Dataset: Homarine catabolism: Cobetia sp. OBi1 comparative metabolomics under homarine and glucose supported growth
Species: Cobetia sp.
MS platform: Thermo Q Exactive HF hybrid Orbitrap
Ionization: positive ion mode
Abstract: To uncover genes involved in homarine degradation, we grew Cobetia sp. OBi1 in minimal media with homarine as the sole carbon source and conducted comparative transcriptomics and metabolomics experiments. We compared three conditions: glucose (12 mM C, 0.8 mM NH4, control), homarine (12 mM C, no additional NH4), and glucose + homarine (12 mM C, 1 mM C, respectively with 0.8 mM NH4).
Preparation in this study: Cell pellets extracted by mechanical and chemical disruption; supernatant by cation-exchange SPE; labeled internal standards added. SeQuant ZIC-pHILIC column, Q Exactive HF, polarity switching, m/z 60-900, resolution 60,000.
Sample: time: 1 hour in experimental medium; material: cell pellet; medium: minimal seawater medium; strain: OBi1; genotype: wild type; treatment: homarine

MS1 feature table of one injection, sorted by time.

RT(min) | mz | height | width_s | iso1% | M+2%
7.15 | 80.948 | 1.2e4 | 46 | - | -
7.15 | 412.087 | 1.2e4 | 14 | - | -
7.15 | 122.060 | 1.2e4 | 36 | - | -
7.15 | 84.045 | 1.1e4 | 12 | - | -
7.15 | 155.082 | 1.1e4 | 16 | - | -
7.15 | 383.080 | 1.1e4 | 9 | - | -
7.16 | 156.150 | 3.4e4 | 149 | - | -
7.16 | 150.964 | 2.4e4 | 5 | - | -
7.16 | 310.045 | 1.2e4 | 19 | - | -
7.16 | 181.097 | 1.1e4 | 22 | - | -
7.18 | 168.066 | 4.6e4 | 19 | - | -
7.18 | 94.046 | 1.6e4 | 11 | - | -
7.18 | 111.081 | 1.5e4 | 54 | - | -
7.18 | 63.064 | 1.4e4 | 46 | - | -
7.18 | 415.212 | 1.3e4 | 40 | - | -
7.18 | 119.085 | 1.2e4 | 15 | - | -
7.18 | 182.191 | 1.0e4 | 6 | - | -
7.18 | 332.186 | 9.3e3 | 6 | - | -
7.18 | 245.096 | 8.6e3 | 14 | - | -
7.19 | 91.051 | 2.3e4 | 55 | - | -
7.19 | 182.049 | 1.3e4 | 8 | - | -
7.19 | 220.170 | 1.2e4 | 22 | - | -
7.19 | 123.428 | 7.9e3 | 9 | - | -
7.21 | 123.103 | 4.4e4 | 5 | - | -
7.21 | 232.120 | 1.8e4 | 22 | - | -
7.21 | 170.104 | 1.7e4 | 19 | - | -
7.21 | 115.095 | 1.6e4 | 61 | - | -
7.22 | 112.087 | 4.5e4 | 73 | - | -
7.22 | 104.969 | 2.8e4 | 9 | - | -
7.22 | 129.139 | 1.9e4 | 39 | - | -
7.22 | 552.871 | 1.5e4 | 27 | - | -
7.22 | 140.011 | 1.3e4 | 12 | - | -
7.22 | 79.042 | 9.6e3 | 13 | - | -
7.22 | 60.067 | 9.2e3 | 8 | - | -
7.24 | 133.105 | 4.0e4 | 7 | - | -
7.24 | 62.983 | 3.8e4 | 20 | - | -
7.24 | 166.059 | 2.2e4 | 31 | - | -
7.24 | 187.144 | 1.7e4 | 17 | - | -
7.24 | 123.081 | 1.7e4 | 7 | - | -
7.24 | 107.967 | 1.4e4 | 8 | - | -
7.24 | 69.071 | 1.2e4 | 13 | - | -
7.24 | 291.272 | 1.1e4 | 8 | - | -
7.24 | 85.040 | 8.4e3 | 7 | - | -
7.26 | 60.058 | 4.8e4 | 19 | - | -
7.26 | 111.067 | 4.5e4 | 137 | - | -
7.26 | 128.954 | 4.1e4 | 40 | - | -
7.26 | 275.278 | 2.9e4 | 88 | - | -
7.26 | 71.069 | 1.7e4 | 188 | - | -
7.26 | 166.098 | 1.3e4 | 16 | - | -
7.26 | 721.507 | 1.2e4 | 19 | - | -
7.26 | 315.159 | 9.0e3 | 40 | - | -
7.27 | 272.970 | 6.3e4 | 89 | - | -
7.27 | 134.103 | 4.6e4 | 23 | - | -
7.27 | 95.086 | 2.1e4 | 25 | - | -
7.27 | 180.834 | 1.6e4 | 9 | - | -
7.29 | 150.965 | 3.8e4 | 16 | - | -
7.29 | 397.974 | 3.5e4 | 80 | - | -
7.29 | 329.280 | 3.0e4 | 83 | - | -
7.29 | 116.127 | 2.4e4 | 74 | - | -
7.29 | 423.183 | 1.9e4 | 37 | - | -
7.29 | 429.016 | 1.9e4 | 27 | - | -
7.29 | 154.086 | 1.5e4 | 53 | - | -
7.29 | 78.956 | 1.3e4 | 16 | - | -
7.29 | 262.238 | 1.0e4 | 5 | - | -
7.29 | 117.139 | 1.0e4 | 9 | - | -
7.29 | 377.005 | 9.7e3 | 11 | - | -
7.29 | 110.097 | 9.0e3 | 10 | - | -
7.30 | 141.964 | 8.0e4 | 18 | - | -
7.30 | 90.092 | 7.3e4 | 155 | - | -
7.30 | 180.382 | 6.6e4 | 9 | - | -
7.30 | 181.644 | 5.7e4 | 15 | - | -
7.30 | 171.085 | 5.2e4 | 104 | - | -
7.30 | 158.165 | 5.0e4 | 80 | - | -
7.30 | 178.123 | 3.2e4 | 80 | - | -
7.30 | 242.223 | 3.1e4 | 67 | - | -
7.30 | 145.097 | 2.9e4 | 38 | - | -
7.30 | 106.948 | 2.9e4 | 7 | - | -
7.30 | 131.163 | 2.5e4 | 27 | - | -
7.30 | 96.064 | 2.2e4 | 35 | - | -
7.30 | 456.027 | 1.7e4 | 25 | - | -
7.30 | 126.128 | 1.7e4 | 49 | - | -
7.30 | 124.459 | 1.7e4 | 5 | - | -
7.30 | 156.991 | 1.5e4 | 23 | - | -
7.30 | 114.128 | 1.5e4 | 56 | - | -
7.30 | 114.067 | 1.4e4 | 63 | - | -
7.30 | 144.081 | 1.3e4 | 25 | - | -
7.32 | 411.990 | 8.9e4 | 87 | - | -
7.32 | 239.065 | 8.4e4 | 15 | - | -
7.32 | 145.995 | 8.2e4 | 16 | - | -
7.32 | 163.001 | 6.9e4 | 16 | - | -
7.32 | 135.011 | 3.4e4 | 10 | - | -
7.32 | 176.140 | 2.6e4 | 44 | - | -
7.32 | 102.067 | 2.3e4 | 29 | - | -
7.32 | 445.166 | 2.0e4 | 26 | - | -
7.32 | 236.073 | 1.9e4 | 51 | - | -
7.32 | 145.979 | 1.8e4 | 20 | - | -
7.32 | 313.176 | 1.6e4 | 36 | - | -
7.32 | 798.133 | 1.5e4 | 23 | - | -
7.32 | 415.212 | 1.5e4 | 7 | - | -
7.32 | 61.049 | 1.0e4 | 24 | - | -
7.34 | 136.994 | 5.8e4 | 17 | - | -
7.34 | 108.927 | 3.9e4 | 14 | - | -
7.34 | 153.074 | 3.6e4 | 102 | - | -
7.34 | 103.087 | 3.1e4 | 89 | - | -
7.34 | 193.095 | 2.8e4 | 28 | - | -
7.34 | 202.181 | 2.6e4 | 69 | - | -
7.34 | 143.979 | 2.4e4 | 16 | - | -
7.34 | 227.417 | 2.4e4 | 34 | - | -
7.34 | 382.131 | 2.1e4 | 61 | - | -
7.34 | 140.144 | 1.7e4 | 47 | - | -
7.34 | 95.063 | 1.6e4 | 13 | - | -
7.34 | 121.971 | 1.5e4 | 9 | - | -
7.34 | 340.268 | 1.2e4 | 24 | - | -
7.34 | 117.964 | 1.2e4 | 18 | - | -
7.34 | 82.865 | 1.2e4 | 22 | - | -
7.34 | 61.062 | 8.7e3 | 9 | - | -
7.35 | 141.139 | 4.3e4 | 191 | - | -
7.35 | 104.969 | 3.8e4 | 10 | - | -
7.35 | 90.917 | 2.7e4 | 11 | - | -
7.35 | 235.081 | 2.6e4 | 35 | - | -
7.35 | 180.831 | 2.3e4 | 10 | - | -
7.35 | 256.166 | 2.2e4 | 73 | - | -
7.35 | 181.191 | 1.8e4 | 14 | - | -
7.35 | 108.069 | 1.8e4 | 113 | - | -
7.35 | 176.092 | 1.7e4 | 53 | - | -
7.35 | 226.180 | 1.3e4 | 34 | - | -
7.35 | 165.139 | 1.1e4 | 22 | - | -
7.35 | 123.476 | 1.0e4 | 8 | - | -
7.37 | 313.997 | 6.2e4 | 89 | - | -
7.37 | 193.002 | 2.8e4 | 125 | - | -
7.37 | 230.140 | 2.0e4 | 32 | - | -
7.37 | 180.784 | 1.7e4 | 12 | - | -
7.37 | 166.098 | 1.6e4 | 17 | - | -
7.37 | 173.043 | 1.6e4 | 12 | - | -
7.37 | 136.019 | 1.6e4 | 21 | - | -
7.37 | 154.134 | 1.5e4 | 28 | - | -
7.38 | 149.953 | 4.1e4 | 17 | - | -
7.38 | 133.134 | 3.6e4 | 13 | - | -
7.38 | 178.986 | 2.6e4 | 31 | - | -
7.38 | 133.064 | 2.2e4 | 55 | - | -
7.38 | 109.102 | 1.5e4 | 6 | - | -
7.38 | 213.093 | 1.5e4 | 24 | - | -
7.40 | 93.041 | 3.9e4 | 41 | - | -
7.40 | 124.459 | 3.6e4 | 8 | - | -
7.40 | 391.285 | 2.2e4 | 51 | - | -
7.40 | 142.869 | 1.9e4 | 9 | - | -
7.40 | 100.051 | 1.7e4 | 23 | - | -
7.40 | 709.515 | 1.6e4 | 55 | - | -
7.40 | 128.144 | 1.5e4 | 32 | - | -
7.40 | 71.050 | 1.4e4 | 40 | - | -
7.40 | 337.984 | 1.2e4 | 17 | - | -
7.41 | 105.074 | 9.0e4 | 139 | - | -
7.41 | 123.743 | 4.2e4 | 12 | - | -
7.41 | 146.082 | 3.8e4 | 15 | - | -
7.41 | 99.092 | 3.7e4 | 76 | - | -
7.41 | 191.111 | 3.5e4 | 33 | - | -
7.41 | 100.087 | 2.9e4 | 15 | - | -
7.41 | 93.045 | 2.6e4 | 81 | - | -
7.41 | 273.254 | 1.7e4 | 70 | - | -
7.41 | 92.071 | 1.6e4 | 68 | - | -
7.41 | 124.202 | 1.6e4 | 18 | - | -
7.41 | 536.166 | 1.3e4 | 6 | - | -
7.41 | 150.113 | 1.3e4 | 8 | - | -
7.41 | 82.066 | 1.3e4 | 100 | - | -
7.41 | 359.966 | 1.1e4 | 7 | - | -
7.43 | 338.057 | 4.6e4 | 72 | - | -
7.43 | 342.108 | 1.8e4 | 32 | - | -
7.43 | 155.118 | 1.6e4 | 45 | - | -
7.43 | 208.181 | 1.4e4 | 16 | - | -
7.43 | 332.186 | 1.1e4 | 24 | - | -
7.45 | 125.107 | 8.0e4 | 21 | - | -
7.45 | 135.077 | 3.8e4 | 157 | - | -
7.45 | 165.924 | 3.1e4 | 9 | - | -
7.45 | 259.185 | 2.3e4 | 48 | - | -
7.45 | 357.099 | 1.9e4 | 23 | - | -
7.45 | 100.040 | 1.8e4 | 35 | - | -
7.45 | 94.046 | 1.8e4 | 18 | - | -
7.45 | 132.081 | 1.7e4 | 17 | - | -
7.45 | 85.040 | 1.2e4 | 20 | - | -
7.45 | 234.919 | 1.1e4 | 9 | - | -
7.45 | 360.181 | 9.4e3 | 7 | - | -
7.46 | 125.110 | 4.5e4 | 15 | - | -
7.46 | 147.974 | 3.9e4 | 18 | - | -
7.46 | 399.109 | 2.5e4 | 34 | - | -
7.46 | 149.971 | 2.3e4 | 9 | - | -
7.46 | 172.096 | 2.0e4 | 32 | - | -
7.46 | 158.137 | 1.7e4 | 8 | - | -
7.46 | 63.081 | 1.7e4 | 15 | - | -
7.46 | 251.223 | 1.4e4 | 14 | - | -
7.46 | 310.045 | 1.3e4 | 54 | - | -
7.46 | 288.254 | 1.2e4 | 59 | - | -
7.46 | 312.230 | 1.0e4 | 20 | - | -
7.48 | 62.073 | 7.3e4 | 15 | - | -
7.48 | 195.123 | 2.5e4 | 113 | - | -
7.48 | 167.922 | 2.4e4 | 21 | - | -
7.48 | 198.149 | 1.4e4 | 25 | - | -
7.48 | 132.056 | 1.3e4 | 40 | - | -
7.48 | 207.124 | 1.2e4 | 98 | - | -
7.48 | 106.066 | 1.1e4 | 11 | - | -
7.49 | 60.045 | 8.9e4 | 38 | - | -
